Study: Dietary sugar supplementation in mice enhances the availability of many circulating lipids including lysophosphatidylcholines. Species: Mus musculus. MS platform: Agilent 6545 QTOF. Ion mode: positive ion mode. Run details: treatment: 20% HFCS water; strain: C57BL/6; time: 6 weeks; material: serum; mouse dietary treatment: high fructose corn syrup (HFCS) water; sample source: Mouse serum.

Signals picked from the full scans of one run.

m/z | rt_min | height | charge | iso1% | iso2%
760.5 | 11.58 | 4.0e2 | - | - | -
704.5 | 11.58 | 2.8e2 | - | - | -
632.8 | 11.58 | 2.8e2 | - | - | -
505.4 | 11.59 | 3.7e2 | - | - | -
968.8 | 11.59 | 3.5e2 | - | - | -
392.3 | 11.60 | 4.4e2 | - | - | -
616.0 | 11.62 | 3.3e2 | - | - | -
391.3 | 11.63 | 1.3e3 | - | - | -
492.4 | 11.63 | 7.4e2 | - | - | -
429.2 | 11.63 | 4.8e2 | - | - | -
412.9 | 11.63 | 2.8e2 | - | - | -
637.5 | 11.64 | 3.2e2 | - | - | -
990.7 | 11.69 | 3.4e2 | - | - | -
748.8 | 11.69 | 3.3e2 | - | - | -
860.7 | 11.71 | 1.2e3 | 1 | 54 | -
968.8 | 11.71 | 3.5e2 | - | - | -
483.4 | 11.72 | 2.9e2 | - | - | -
948.7 | 11.73 | 2.8e2 | - | - | -
992.7 | 11.73 | 2.7e2 | - | - | -
324.3 | 11.74 | 5.7e2 | - | - | -
892.5 | 11.74 | 3.3e2 | - | - | -
236.9 | 11.74 | 3.1e2 | - | - | -
440.4 | 11.74 | 3.0e2 | - | - | -
505.4 | 11.77 | 3.2e2 | - | - | -
224.9 | 11.78 | 2.9e2 | - | - | -
638.8 | 11.78 | 7.8e2 | - | - | -
412.9 | 11.81 | 3.0e2 | - | - | -
610.8 | 11.81 | 2.8e2 | - | - | -
816.6 | 11.84 | 1.2e3 | 1 | 53 | -
536.4 | 11.84 | 4.0e2 | - | - | -
259.2 | 11.84 | 4.0e2 | - | - | -
704.5 | 11.84 | 3.3e2 | - | - | -
537.4 | 11.84 | 3.0e2 | - | - | -
1012.7 | 11.84 | 2.6e2 | - | - | -
472.4 | 11.85 | 6.6e2 | - | - | -
473.4 | 11.85 | 4.0e2 | - | - | -
236.9 | 11.85 | 3.3e2 | - | - | -
409.3 | 11.86 | 7.3e2 | - | - | -
615.5 | 11.86 | 3.7e2 | - | - | -
760.5 | 11.86 | 3.7e2 | - | - | -
388.3 | 11.87 | 4.7e2 | - | - | -
682.8 | 11.87 | 4.5e2 | - | - | -
728.6 | 11.87 | 3.1e2 | - | - | -
336.3 | 11.88 | 8.9e2 | - | - | -
660.7 | 11.88 | 5.3e2 | - | - | -
880.7 | 11.88 | 3.0e2 | - | - | -
904.7 | 11.91 | 3.6e2 | - | - | -
527.4 | 11.92 | 3.3e2 | - | - | -
716.4 | 11.93 | 3.5e2 | - | - | -
704.5 | 11.93 | 2.8e2 | - | - | -
772.6 | 11.97 | 1.3e3 | 1 | 45 | -
593.4 | 11.97 | 3.2e2 | - | - | -
362.3 | 12.00 | 3.6e2 | - | - | -
483.4 | 12.01 | 3.3e2 | - | - | -
892.5 | 12.02 | 3.2e2 | - | - | -
632.8 | 12.02 | 2.9e2 | - | - | -
549.4 | 12.02 | 3.7e2 | - | - | -
723.6 | 12.03 | 7.8e2 | 1 | 63 | -
484.4 | 12.03 | 3.0e2 | - | - | -
684.6 | 12.06 | 2.6e2 | - | - | -
582.4 | 12.08 | 4.1e2 | - | - | -
456.8 | 12.09 | 5.2e2 | - | - | -
412.9 | 12.10 | 3.9e2 | - | - | -
716.4 | 12.11 | 2.4e2 | - | - | -
836.8 | 12.12 | 4.4e2 | - | - | -
728.6 | 12.12 | 1.2e3 | 1 | 44 | -
474.4 | 12.13 | 4.6e2 | - | - | -
748.8 | 12.13 | 2.5e2 | - | - | -
434.8 | 12.14 | 3.6e2 | - | - | -
572.4 | 12.16 | 4.7e2 | - | - | -
792.8 | 12.16 | 6.5e2 | - | - | -
549.4 | 12.17 | 3.1e2 | - | - | -
224.9 | 12.19 | 3.4e2 | - | - | -
458.4 | 12.20 | 8.5e2 | 1 | 40 | -
1094.8 | 12.21 | 9.0e2 | - | - | -
1094.6 | 12.21 | 6.7e2 | 1 | 80 | -
527.4 | 12.25 | 4.3e2 | - | - | -
550.9 | 12.25 | 3.6e2 | - | - | -
440.4 | 12.25 | 2.9e2 | - | - | -
654.8 | 12.25 | 2.6e2 | - | - | -
858.7 | 12.26 | 3.7e2 | - | - | -
632.8 | 12.27 | 3.1e2 | - | - | -
684.6 | 12.28 | 9.2e2 | 1 | 46 | -
880.7 | 12.28 | 2.7e2 | - | - | -
1095.2 | 12.30 | 7.1e2 | - | - | -
1095.0 | 12.31 | 7.6e2 | - | - | -
748.7 | 12.31 | 2.5e2 | - | - | -
473.2 | 12.31 | 8.1e2 | - | - | -
214.9 | 12.31 | 3.2e2 | - | - | -
660.5 | 12.32 | 3.1e2 | - | - | -
528.4 | 12.33 | 3.6e2 | - | - | -
412.9 | 12.33 | 2.7e2 | - | - | -
804.5 | 12.34 | 4.7e2 | - | - | -
236.9 | 12.34 | 3.8e2 | - | - | -
484.4 | 12.35 | 3.8e2 | - | - | -
434.8 | 12.35 | 3.5e2 | - | - | -
681.4 | 12.35 | 3.4e2 | - | - | -
716.4 | 12.35 | 3.2e2 | - | - | -
646.3 | 12.36 | 3.9e2 | - | - | -
903.6 | 12.36 | 3.2e2 | - | - | -
